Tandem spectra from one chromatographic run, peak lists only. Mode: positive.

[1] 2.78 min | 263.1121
m/z (Th),I(rel)
195.0769,6
190.1013,9
177.0290,5
159.0184,8
141.0088,10
136.0625,8
131.0363,9
121.0723,12
120.0682,100
116.0582,25
110.0592,5
108.0332,6
107.0404,5
103.0439,20

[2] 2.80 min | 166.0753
m/z (Th),I(rel)
142.0557,23
140.0418,16
134.0771,17
121.0757,12
120.0733,69
115.0483,100
110.9712,12
107.0455,13
107.0228,12
104.0502,29
103.0484,88
93.0653,14
93.0478,15
91.0493,13

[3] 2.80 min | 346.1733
m/z (Th),I(rel)
201.1115,11
195.0423,12
188.0962,15
187.0954,100
177.0328,19
170.0704,10
159.0226,25
141.0938,19
141.0127,19
133.0664,11
129.0928,11
128.0631,10
120.0728,10
110.0643,17

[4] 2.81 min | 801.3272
m/z (Th),I(rel)
801.3270,100
799.3367,14
737.3308,16
726.3024,20
434.1824,23
433.1841,64
369.1884,20
356.1053,15
245.0788,34
244.1140,12
189.0753,25
171.0640,13
155.0708,12
129.0941,21

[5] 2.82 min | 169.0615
m/z (Th),I(rel)
169.0611,100
167.0443,2
166.0386,1
154.9934,1
144.0453,1
143.0540,2
142.0536,8
141.0443,5
140.0375,3
122.0705,1
116.0463,6
115.0446,36
100.9484,1
91.0443,1

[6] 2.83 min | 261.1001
m/z (Th),I(rel)
195.0388,11
171.0555,12
170.0820,11
170.0547,55
169.0453,9
159.0201,16
141.0103,13
136.0636,9
121.0732,9
120.0701,100
114.0443,23
107.0407,11
103.0457,13
86.0521,16

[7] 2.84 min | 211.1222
m/z (Th),I(rel)
211.1219,41
185.0524,8
183.1297,16
155.1382,11
155.0612,10
154.0577,100
153.0504,24
138.1133,32
120.0688,11
114.0800,14
112.0155,10
103.0431,9
98.0495,15
86.0876,13

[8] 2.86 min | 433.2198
m/z (Th),I(rel)
219.1116,7
215.1166,21
211.1233,5
188.1274,12
187.1243,100
171.0595,5
169.1171,7
143.1035,5
142.1068,11
139.0690,5
129.0892,16
120.0675,9
101.0607,9
86.0875,20

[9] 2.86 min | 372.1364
m/z (Th),I(rel)
327.0923,27
213.0666,44
209.1061,31
197.1071,30
195.0557,51
188.0511,59
167.0632,82
153.0856,35
143.1015,25
132.0889,40
129.0892,100
110.0613,31
102.0445,43
84.0361,66

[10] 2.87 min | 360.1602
m/z (Th),I(rel)
360.1584,12
264.1198,10
263.1562,3
263.1154,100
245.1069,3
218.1167,4
217.1147,43
195.0956,3
166.0715,5
129.0900,3
126.0435,5
120.0700,36
116.0603,29
98.0503,6

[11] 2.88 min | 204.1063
m/z (Th),I(rel)
186.0985,11
172.0275,7
158.9966,10
158.9679,7
154.0690,10
148.0484,10
137.0498,14
137.0343,23
136.0495,100
119.0248,64
103.0431,11
94.0135,7
92.9852,8
91.0442,8

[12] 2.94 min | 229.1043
m/z (Th),I(rel)
200.0795,15
199.0745,42
183.0987,18
182.0693,36
181.0636,100
159.0085,15
158.0589,14
155.0586,16
154.0559,60
132.0928,16
115.0402,22
105.0640,21
98.0163,86
86.0903,14

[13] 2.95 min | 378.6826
m/z (Th),I(rel)
263.1231,30
251.1359,22
243.0716,30
235.1001,18
234.1097,23
223.1402,15
211.1320,14
171.0657,23
166.0517,37
129.0944,67
120.0739,48
110.0649,100
103.0505,14
84.0759,26

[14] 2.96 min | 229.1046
m/z (Th),I(rel)
211.1284,16
200.0780,29
199.0752,47
182.0681,31
181.0656,92
154.0561,58
153.0463,15
146.0523,14
106.0664,21
105.0629,100
104.0515,20
103.0490,42
98.0168,52
86.0910,50

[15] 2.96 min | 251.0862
m/z (Th),I(rel)
211.1338,18
207.1018,17
174.0453,21
146.0519,100
136.0670,49
132.0385,28
129.0938,17
120.0735,12
120.0385,18
118.0613,14
110.0654,23
103.0471,24
91.0472,23
84.0769,13

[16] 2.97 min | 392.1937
m/z (Th),I(rel)
371.2174,73
286.1339,61
269.1076,46
258.1401,40
243.1184,25
241.1149,95
227.0929,37
197.1156,25
184.1391,33
183.1384,100
132.0933,27
129.0943,38
120.0731,43
86.0925,29

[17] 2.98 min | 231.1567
m/z (Th),I(rel)
214.0653,14
203.1012,21
198.9778,13
162.0628,15
160.0724,13
132.0734,16
131.0636,14
118.0835,14
115.0459,19
97.9874,14
97.9638,13
91.0545,16
86.0918,100
78.0271,13

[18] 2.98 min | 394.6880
m/z (Th),I(rel)
371.2184,45
286.1350,59
269.1078,37
258.1413,33
243.1208,18
241.1156,100
226.1033,16
199.0977,14
197.1166,32
132.0934,30
112.0798,38
102.0482,17
86.0924,23
84.0401,25

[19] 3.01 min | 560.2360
m/z (Th),I(rel)
560.2368,11
489.2053,4
392.1578,9
316.1432,9
298.1381,6
247.1028,4
246.1013,13
245.0982,100
217.1205,9
170.0890,5
169.0866,39
141.0932,26
129.0931,5
120.0727,17

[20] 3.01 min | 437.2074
m/z (Th),I(rel)
437.2077,100
231.1573,7
213.1102,5
212.1348,7
211.1308,99
187.0933,3
183.1382,7
183.1023,10
171.0663,4
155.0746,4
129.0931,6
120.0734,11
110.0632,3
86.0929,6

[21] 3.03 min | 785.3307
m/z (Th),I(rel)
785.3304,100
711.3049,18
710.3038,39
682.3130,13
597.2283,29
521.2350,16
418.1901,18
417.1869,60
369.1503,20
351.1419,13
342.1609,18
240.1172,15
229.0845,57
201.0923,32

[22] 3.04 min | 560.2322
m/z (Th),I(rel)
560.2321,10
393.1565,3
392.1531,10
316.1424,9
298.1340,3
246.1001,13
245.0967,100
217.1181,9
183.1363,3
170.0879,4
169.0853,42
141.0923,30
129.0929,5
120.0724,18

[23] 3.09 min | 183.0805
m/z (Th),I(rel)
183.0806,100
181.0639,3
168.0582,12
167.0535,3
166.0537,2
156.0724,2
155.0604,2
143.0621,2
142.0564,10
141.0473,2
140.0418,7
129.0625,3
116.0491,2
115.0471,31

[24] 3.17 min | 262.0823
m/z (Th),I(rel)
262.0828,100
249.0748,4
245.0597,2
244.0722,3
236.0770,2
235.0734,7
220.0817,4
219.0793,25
218.0687,12
217.0641,55
216.0558,3
207.0779,2
206.0722,2
190.0541,3

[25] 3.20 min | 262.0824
m/z (Th),I(rel)
262.0822,100
249.0733,4
244.0693,8
235.0726,7
220.0810,8
219.0795,20
218.0684,14
217.0635,70
207.0779,4
121.0747,6
120.0751,27
110.0667,4
103.0489,11
98.0174,8

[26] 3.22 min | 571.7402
m/z (Th),I(rel)
256.0793,22
244.0795,46
227.0528,31
213.0933,23
212.0916,100
203.0545,22
189.0742,26
184.0999,31
183.1404,62
167.0726,35
133.0534,53
129.0958,22
102.0488,21
86.0920,37

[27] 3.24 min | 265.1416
m/z (Th),I(rel)
218.0701,4
182.0688,7
181.1013,4
181.0671,72
166.0787,15
154.0574,13
145.0772,5
144.0731,13
136.0549,5
133.0693,4
131.0426,5
121.0766,13
120.0750,100
103.0495,12

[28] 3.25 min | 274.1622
m/z (Th),I(rel)
256.1270,6
231.1592,10
218.1539,8
214.0963,11
211.1348,27
169.0885,11
155.1125,7
143.0756,28
141.0986,9
132.0953,15
116.0830,11
116.0619,7
115.0806,100
86.0910,7

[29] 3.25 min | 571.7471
m/z (Th),I(rel)
297.1463,16
296.1429,100
246.1332,6
212.0911,8
197.1176,5
187.1347,5
183.0642,17
181.0864,6
171.0677,7
143.0738,6
133.0533,14
129.0978,9
120.0760,7
86.0933,7

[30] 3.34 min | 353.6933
m/z (Th),I(rel)
229.1089,17
218.1411,42
202.1140,13
201.1138,91
191.1108,8
156.0942,19
147.1065,19
141.0961,11
130.0794,21
129.0961,21
121.0781,15
120.0754,100
86.0918,26
84.0762,7

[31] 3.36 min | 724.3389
m/z (Th),I(rel)
724.3425,100
365.1772,12
348.1502,11
245.1177,9
217.1212,17
189.0774,16
187.0663,8
171.0681,9
155.0742,15
136.0681,8
129.0959,13
127.0793,11
120.0751,10
115.0805,11

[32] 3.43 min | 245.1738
m/z (Th),I(rel)
211.0140,16
188.0609,49
170.0521,52
159.0837,100
146.0531,79
144.0732,34
143.0653,19
142.0585,26
132.0743,55
130.0585,66
118.0592,66
115.0488,18
91.0493,27
86.0924,36

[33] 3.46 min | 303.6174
m/z (Th),I(rel)
297.0343,44
287.0490,46
279.0220,41
271.0899,47
269.0345,100
253.0782,51
251.0268,80
241.0423,54
223.0334,85
158.0096,46
152.0667,67
139.9992,87
130.0607,65
84.0417,57

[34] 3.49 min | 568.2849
m/z (Th),I(rel)
409.1963,10
338.1270,28
328.2157,23
284.1309,12
255.0919,11
241.0768,8
231.1647,7
213.0830,8
197.1243,36
170.1333,10
169.1300,100
167.0786,7
130.0637,9
120.0774,9

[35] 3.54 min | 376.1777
m/z (Th),I(rel)
212.0724,8
186.1207,8
184.1122,8
183.1454,15
183.1070,46
166.0822,17
155.1147,9
143.0762,9
138.0863,9
121.0808,16
120.0786,100
116.0694,8
112.1104,8
84.0797,11

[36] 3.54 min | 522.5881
m/z (Th),I(rel)
261.1189,40
261.0844,78
245.1267,41
244.1224,36
234.1191,39
233.0916,71
217.1271,45
201.1178,26
188.0694,27
136.0734,67
129.0992,100
120.0781,65
104.0508,42
86.0943,56

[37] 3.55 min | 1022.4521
m/z (Th),I(rel)
1022.4580,100
925.4815,18
924.4910,31
595.3259,24
496.2650,44
414.1898,23
397.1988,15
383.1861,23
341.1725,14
300.1516,18
284.1190,14
244.1185,16
171.0753,23
155.0782,20

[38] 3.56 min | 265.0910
m/z (Th),I(rel)
265.0907,55
248.0842,10
247.0811,41
235.0811,10
220.0909,5
219.0870,31
218.0777,3
209.1027,3
208.0893,5
207.0851,28
206.0799,100
205.0709,11
185.0666,11
167.0559,18

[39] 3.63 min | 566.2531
m/z (Th),I(rel)
378.1920,42
284.1197,83
203.1198,42
201.1218,50
197.1257,40
186.1202,62
185.1203,45
169.0953,40
159.0889,43
155.0775,44
141.0985,46
129.0999,69
120.0784,100
110.0695,58

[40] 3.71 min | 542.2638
m/z (Th),I(rel)
494.7588,44
494.2561,49
412.1805,45
299.1302,41
263.1327,80
226.1542,43
217.1308,58
197.1225,42
195.1065,65
156.0760,55
143.0787,41
129.0994,100
120.0786,97
110.0702,66

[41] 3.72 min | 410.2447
m/z (Th),I(rel)
365.2088,17
233.1601,14
229.1133,43
218.1454,45
201.1194,89
199.1772,14
183.1095,11
156.0976,12
147.1096,30
130.0836,20
129.0996,27
120.0783,100
86.0954,53
84.0793,10

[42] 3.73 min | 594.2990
m/z (Th),I(rel)
544.2680,30
436.2455,23
434.1946,44
406.2010,19
323.1650,30
296.1540,27
278.1441,40
226.1142,100
209.0880,64
198.1198,33
183.1451,19
181.0935,66
150.0556,37
115.0842,41

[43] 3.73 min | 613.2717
m/z (Th),I(rel)
613.2703,100
548.2538,35
547.7536,55
525.7409,21
525.2488,17
524.7505,22
498.7194,20
498.2198,28
475.7164,20
475.2159,28
467.2114,19
453.2032,27
424.6939,17
181.0940,19

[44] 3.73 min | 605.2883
m/z (Th),I(rel)
567.2462,26
566.2489,79
544.2705,38
456.1736,29
434.1967,34
406.1967,23
323.1644,25
226.1141,85
209.0881,95
198.1197,62
181.0940,100
150.0553,57
129.0992,24
115.0839,74

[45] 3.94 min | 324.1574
m/z (Th),I(rel)
322.1769,51
321.0866,78
314.1366,71
296.1278,79
254.1217,52
243.0297,42
225.0186,53
213.0910,62
207.1071,100
198.1014,96
195.0797,55
190.0902,46
189.0972,63
174.0457,49

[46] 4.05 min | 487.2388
m/z (Th),I(rel)
305.1117,16
295.0980,18
259.0963,21
231.1050,35
227.0908,17
198.1118,21
167.1472,19
130.0829,18
129.0980,41
120.0768,33
116.0665,100
110.0674,20
86.0941,18
84.0406,19

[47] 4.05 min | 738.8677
m/z (Th),I(rel)
380.1875,53
379.1867,63
374.1560,30
352.2001,29
351.1924,69
266.1055,59
263.1299,100
229.1471,29
226.1459,41
217.1286,68
183.1413,43
169.0983,33
136.0694,33
120.0762,68

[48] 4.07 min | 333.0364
m/z (Th),I(rel)
333.0355,100
331.1806,15
316.0386,10
311.0565,11
292.0207,12
235.0290,11
228.0242,10
227.0108,10
196.0567,15
177.0841,10
177.0324,17
155.0561,14
108.0349,13
105.0627,11

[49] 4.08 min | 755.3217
m/z (Th),I(rel)
395.2332,13
361.1653,22
360.1627,100
333.1263,16
318.0833,14
311.0551,26
297.1793,11
296.1719,32
263.1190,20
261.0692,19
233.0775,10
197.1126,28
169.1202,15
129.0924,9

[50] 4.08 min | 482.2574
m/z (Th),I(rel)
385.0164,100
367.0098,33
348.9981,52
311.0560,69
254.1324,34
211.1270,50
184.1367,26
183.1330,69
157.0849,29
156.0637,57
155.9995,28
136.0650,37
129.0914,23
108.0386,26

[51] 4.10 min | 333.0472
m/z (Th),I(rel)
333.0447,100
331.1878,44
329.0912,19
311.0659,15
273.1177,15
231.0988,13
230.8921,14
230.0321,14
210.8326,13
170.0492,24
156.0693,17
156.0039,19
130.0589,24
108.0415,14

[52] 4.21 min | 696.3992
m/z (Th),I(rel)
639.3575,6
638.3445,10
537.3036,6
361.1940,19
360.1907,100
264.1436,14
263.1386,71
213.1594,9
211.1431,6
197.1271,6
195.1111,12
126.0545,7
98.0620,8
86.0968,7

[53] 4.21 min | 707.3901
m/z (Th),I(rel)
707.3923,75
502.7470,13
382.1684,21
361.1956,44
360.1925,100
312.1883,13
264.1441,17
263.1393,59
228.1353,11
211.1406,17
195.1112,16
183.1494,24
167.1183,13
120.0792,21

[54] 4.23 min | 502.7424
m/z (Th),I(rel)
502.7410,51
480.7286,20
474.2017,25
430.2078,20
429.7084,26
429.2090,89
407.6975,22
407.1960,70
384.1910,18
358.6686,33
349.6634,25
323.1668,27
287.1383,40
120.0809,100

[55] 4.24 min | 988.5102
m/z (Th),I(rel)
988.5110,100
962.4525,1
961.4520,3
960.4507,6
944.4801,2
842.4470,1
841.4478,2
607.3423,1
509.2761,1
508.2776,3
409.2063,2
361.1942,4
360.1912,17
263.1382,4

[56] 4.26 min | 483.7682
m/z (Th),I(rel)
409.2042,33
395.2634,34
393.2460,15
381.2124,21
360.1914,49
310.1392,30
296.1972,71
264.1400,18
263.1384,100
197.1285,91
185.0916,19
170.1352,16
169.1335,100
140.0699,24

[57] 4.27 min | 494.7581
m/z (Th),I(rel)
482.2423,29
481.2405,45
409.2067,39
382.1694,51
381.2126,56
360.1906,28
334.1722,34
310.1396,68
285.1145,28
263.1373,55
197.1300,27
169.1331,100
140.0687,51
120.0818,34

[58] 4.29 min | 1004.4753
m/z (Th),I(rel)
1004.4737,30
1002.5322,6
963.4565,8
962.4485,14
961.4482,49
960.5974,6
960.4472,100
366.1306,6
361.1928,8
360.1898,22
189.0862,6
188.0751,5
185.1640,6
129.0983,6

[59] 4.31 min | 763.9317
m/z (Th),I(rel)
763.9315,8
708.3931,12
707.8917,35
707.3904,42
382.1714,8
361.1952,23
360.1900,100
308.1960,8
264.1435,11
263.1389,49
211.1444,28
195.1163,8
183.1483,37
126.0544,11

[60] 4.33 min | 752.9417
m/z (Th),I(rel)
751.4324,7
639.3540,4
638.3470,5
537.3043,4
361.1938,22
360.1910,100
308.1960,7
264.1426,10
263.1393,58
211.1437,5
197.1290,6
195.1119,7
183.1491,7
126.0542,5

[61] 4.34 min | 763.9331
m/z (Th),I(rel)
763.9316,15
708.8930,10
708.3881,19
707.8895,38
707.3895,52
382.1736,10
361.1935,29
360.1915,100
264.1429,10
263.1381,51
211.1433,37
195.1124,11
183.1496,40
126.0543,15

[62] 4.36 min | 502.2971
m/z (Th),I(rel)
360.1871,33
308.1963,24
297.1976,26
296.1964,33
264.1530,22
263.1369,100
211.1450,58
197.1278,38
169.1335,47
159.0892,22
136.0790,31
129.0995,30
120.0787,33
86.0979,27

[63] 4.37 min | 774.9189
m/z (Th),I(rel)
774.9252,100
772.9157,17
772.4114,23
771.9183,30
715.8788,25
715.3696,30
701.8819,18
701.3868,22
693.8754,21
693.3586,32
263.1349,18
211.1431,28
183.1508,33
136.0787,18

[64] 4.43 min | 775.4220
m/z (Th),I(rel)
775.4220,100
772.4149,25
718.8806,16
718.3718,23
701.8981,19
701.3974,20
622.8272,15
240.1359,16
231.1147,17
212.1443,16
197.1232,20
189.0838,17
169.1302,16
101.0724,20

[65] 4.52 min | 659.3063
m/z (Th),I(rel)
659.3058,100
507.2341,9
506.2240,19
504.2328,7
495.2257,11
494.2283,14
492.2007,7
343.1673,19
331.1649,7
330.1505,15
329.1508,40
197.1297,7
133.0873,7
120.0832,7

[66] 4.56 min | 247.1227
m/z (Th),I(rel)
245.1090,2
232.0966,8
231.0918,4
194.0496,9
182.0496,100
167.0277,8
165.0227,22
152.0567,7
149.9997,7
140.0286,4
134.0456,56
130.0652,4
109.0511,3
107.0358,4

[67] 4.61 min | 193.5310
m/z (Th),I(rel)
182.0211,42
179.0482,63
173.0196,33
169.0664,49
168.0600,54
159.0195,100
155.0518,24
154.0295,40
152.0615,28
151.0565,36
150.0472,34
140.0582,29
139.0542,25
123.0008,28

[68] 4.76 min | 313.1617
m/z (Th),I(rel)
313.1628,100
291.9130,16
279.9306,14
243.0418,15
232.8619,15
216.1055,14
200.0563,13
195.0301,14
176.0076,13
171.0762,13
137.1006,17
108.0461,13
95.0869,13
84.0816,16

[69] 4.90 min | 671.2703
m/z (Th),I(rel)
671.2692,100
599.2416,7
598.2490,9
582.2439,6
382.1752,6
374.0852,5
353.1108,5
286.1342,5
215.1378,5
208.0982,5
136.0601,6
129.0999,8
92.9167,5
84.0433,5

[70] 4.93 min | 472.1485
m/z (Th),I(rel)
472.1487,8
346.1600,6
331.2202,7
323.2302,6
321.8914,6
311.0899,7
309.0874,35
291.0729,9
281.0922,22
264.0876,20
263.0809,100
235.0852,8
207.0931,7
129.1022,6

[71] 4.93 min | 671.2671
m/z (Th),I(rel)
671.2701,100
669.2515,7
607.0419,7
529.4770,8
512.2289,8
393.0986,8
357.1986,7
231.1148,9
216.1055,7
211.1474,8
173.1263,7
129.1012,8
120.0826,11
110.0728,7

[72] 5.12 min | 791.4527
m/z (Th),I(rel)
791.4535,100
706.2988,6
650.8462,7
622.0214,8
609.5867,7
608.6790,7
547.2246,6
423.2017,6
286.1375,6
250.1589,7
186.1230,6
129.1044,13
124.0812,6
114.1002,6

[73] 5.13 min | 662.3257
m/z (Th),I(rel)
509.2464,5
508.2422,14
497.2450,5
496.2425,15
495.2309,8
494.2275,24
344.1677,26
343.1650,100
332.1682,14
331.1644,55
329.1486,17
180.1013,15
166.0869,9
164.0709,16

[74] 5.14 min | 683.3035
m/z (Th),I(rel)
683.3043,100
531.2280,17
530.2252,24
519.2282,13
518.2241,49
516.2093,36
505.2118,13
504.2113,25
486.2361,12
472.2203,16
365.1462,17
353.1458,30
309.1552,11
307.1414,12

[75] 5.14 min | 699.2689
m/z (Th),I(rel)
699.2680,100
547.1969,24
546.1904,67
535.1958,14
534.1914,33
532.1735,26
520.1817,16
502.1986,32
399.1185,16
387.1190,13
385.1117,15
381.1098,14
343.1636,22
331.1655,19

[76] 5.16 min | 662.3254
m/z (Th),I(rel)
509.2466,10
508.2477,11
496.2429,13
495.2275,9
494.2272,40
344.1658,38
343.1642,100
332.1660,20
331.1638,76
329.1500,30
317.1483,10
180.1030,8
166.0857,21
164.0704,35

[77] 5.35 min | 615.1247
m/z (Th),I(rel)
482.3108,7
477.2209,7
425.9706,7
397.3668,8
387.1757,7
375.8674,7
365.1387,7
336.1842,7
320.0636,18
319.0558,100
315.1367,9
304.0286,8
264.0812,7
129.0998,12

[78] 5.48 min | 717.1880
m/z (Th),I(rel)
717.1871,87
701.1689,13
660.1667,18
659.1654,45
658.1762,36
657.1666,55
646.1547,43
645.2076,15
645.1636,40
644.1609,100
641.1470,41
639.1504,14
622.0262,20
585.1555,23

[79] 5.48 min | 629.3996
m/z (Th),I(rel)
629.4000,100
546.7781,9
532.2822,6
472.1837,6
463.7211,6
455.6871,6
449.1583,7
422.1144,6
386.0988,6
382.8442,6
309.0862,8
152.0682,6
129.1057,9
102.0586,7

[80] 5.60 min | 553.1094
m/z (Th),I(rel)
435.9073,5
391.2092,5
377.1674,5
362.1526,8
353.3761,5
333.1511,5
309.0879,11
291.0718,5
285.0723,5
284.0625,18
283.0585,100
272.0621,6
271.1241,5
271.0603,23

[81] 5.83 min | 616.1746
m/z (Th),I(rel)
616.1759,100
614.1785,13
559.1787,9
558.1708,16
557.1660,39
491.8045,7
469.9147,7
418.8700,6
398.8980,6
390.3802,6
297.0367,6
273.2428,7
259.1903,6
119.0840,6

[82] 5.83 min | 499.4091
m/z (Th),I(rel)
499.4098,100
440.3335,14
422.3518,12
422.3209,14
374.3238,12
364.9604,16
347.0003,14
320.8653,15
289.1922,16
283.2654,13
177.0615,12
158.0822,25
137.1309,12
116.0696,28

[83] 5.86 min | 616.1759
m/z (Th),I(rel)
616.1733,100
614.1818,13
572.1910,6
559.1516,10
558.8275,6
558.1607,19
557.1628,34
555.1748,7
497.1577,6
476.7219,6
470.7468,6
428.9875,6
345.0811,6
341.2247,6

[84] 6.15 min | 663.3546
m/z (Th),I(rel)
663.3555,100
622.0316,3
538.9097,2
501.2971,2
455.1032,2
441.1902,2
393.1620,2
359.1281,2
330.8949,2
292.2238,3
240.1252,2
133.0852,4
120.0796,3
107.0525,2

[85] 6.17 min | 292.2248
m/z (Th),I(rel)
292.2242,100
290.2910,14
270.9313,13
268.9064,15
238.9285,12
221.1191,10
207.9206,11
199.9553,12
198.0372,10
174.1062,11
153.1563,14
130.0345,12
115.9587,21
82.0507,11

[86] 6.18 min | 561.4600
m/z (Th),I(rel)
461.8059,11
447.8711,11
447.7911,12
426.4512,11
417.4638,18
417.1917,11
401.7300,11
395.1828,12
293.2303,32
292.2250,100
158.0508,12
135.1132,11
94.0682,13
89.0592,11

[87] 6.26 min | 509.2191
m/z (Th),I(rel)
509.2166,74
453.2011,35
436.1813,37
435.1810,100
426.1751,38
417.1734,53
332.0783,35
323.0775,64
228.9805,86
219.9756,38
210.9670,44
192.9547,47
154.9425,64
136.9321,35

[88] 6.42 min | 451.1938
m/z (Th),I(rel)
428.1678,14
425.1702,15
424.1740,13
423.1726,60
407.1608,12
406.1694,24
405.1611,100
388.1574,11
387.1498,28
369.1424,35
367.1031,15
351.1273,33
225.1474,31
191.0972,11

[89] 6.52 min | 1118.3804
m/z (Th),I(rel)
859.5995,3
854.1066,2
690.9935,2
646.0151,4
645.0151,13
644.0099,100
642.6113,2
516.3698,2
499.3700,3
498.3606,11
497.4412,2
497.3586,43
412.7169,2
187.1250,3

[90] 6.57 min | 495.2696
m/z (Th),I(rel)
495.2718,100
493.2505,5
492.7703,4
415.1231,4
402.8528,4
383.6810,5
331.2492,4
259.0718,4
225.1521,4
184.0713,9
151.0746,4
139.1096,5
129.1044,4
86.0979,4

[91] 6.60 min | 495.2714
m/z (Th),I(rel)
495.2707,100
317.1988,3
317.1479,5
300.2656,4
299.2555,19
268.1430,7
259.1387,8
177.0097,3
148.0722,3
140.0679,3
127.0371,4
125.1309,5
123.1158,5
109.1030,3

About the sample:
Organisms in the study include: Staphylococcus aureus, Staphylococcus haemolyticus, Acinetobacter pittii, Pantoea conspicua
Acquired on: maXis
Preparation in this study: 50% MeOH extraction of bacterial isolates; C18 reversed-phase UHPLC, Bruker maXis Impact QTOF, positive mode LC-MS/MS, 5 uL injection.
Study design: Bacterial isolates from the International Space Station were extracted with 50% methanol and profiled by C18 LC-MS/MS in positive mode. The study pairs metabolomic data with metagenomes of each isolate. Runs include isolate samples, solvent and resuspension buffer blanks.
Sample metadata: method: C18 reversed phase, positive mode, maXis Impact; extract: 50% methanol
Dataset: Metabolome vs Metagenome Project
Keywords: Bacteria, ISS
